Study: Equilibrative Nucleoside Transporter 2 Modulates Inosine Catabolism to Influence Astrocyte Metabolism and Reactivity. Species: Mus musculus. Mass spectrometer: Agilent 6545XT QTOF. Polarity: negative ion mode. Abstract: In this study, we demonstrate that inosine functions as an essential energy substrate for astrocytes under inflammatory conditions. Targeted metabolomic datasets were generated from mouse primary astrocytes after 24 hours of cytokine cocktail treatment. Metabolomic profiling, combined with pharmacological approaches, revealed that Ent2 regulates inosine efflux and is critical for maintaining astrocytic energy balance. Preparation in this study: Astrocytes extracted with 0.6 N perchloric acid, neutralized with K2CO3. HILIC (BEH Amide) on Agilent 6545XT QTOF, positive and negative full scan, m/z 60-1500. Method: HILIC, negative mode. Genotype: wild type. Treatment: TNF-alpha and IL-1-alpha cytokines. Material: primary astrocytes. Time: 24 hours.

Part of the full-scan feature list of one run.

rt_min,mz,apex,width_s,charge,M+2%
7.47,176.9,4.5e2,79,-,-
7.49,234.0,4.5e2,7,-,-
7.56,79.0,1.7e3,7,-,-
7.60,1239.6,5.3e2,3,-,-
7.60,1240.1,3.9e2,2,-,-
7.61,1239.8,5.4e2,3,-,-
7.62,167.0,3.9e2,16,-,-
7.69,85.0,4.3e2,7,-,-
7.75,85.0,5.0e2,6,-,-
7.91,197.0,1.9e3,85,-,-
7.94,79.0,1.5e3,25,-,-
8.05,191.0,1.1e3,98,-,-
8.17,194.9,7.8e2,233,-,-
8.18,80.9,4.0e2,32,-,-
8.19,79.0,1.3e3,2,-,-
8.25,79.0,1.3e3,4,-,-
8.30,79.0,1.1e3,3,-,-
8.36,79.0,1.2e3,3,-,-
8.40,79.0,1.3e3,6,-,-
8.45,116.9,5.2e2,97,-,-
8.53,79.0,1.2e3,8,-,-
8.54,85.0,5.2e2,66,-,-
8.59,111.0,6.6e2,62,-,-
8.66,435.1,1.1e3,41,-,-
8.70,79.0,1.1e3,7,-,-
8.70,97.0,4.1e2,112,-,-
8.71,417.1,3.8e2,30,-,-
8.72,259.6,6.7e2,34,-,-
8.74,303.5,4.0e2,24,-,-
8.75,83.0,3.9e2,27,-,-
8.76,336.9,4.2e2,15,-,-
8.80,121.0,2.2e3,158,-,-
8.82,79.0,9.1e2,5,-,-
8.82,179.0,5.6e2,254,-,-
8.83,167.0,4.8e2,202,-,-
8.85,173.0,1.1e4,241,-,-
8.87,119.0,2.9e3,355,-,-
8.89,683.3,1.3e3,18,-,-
8.89,156.9,6.4e2,232,-,-
8.94,154.9,8.7e3,234,-,-
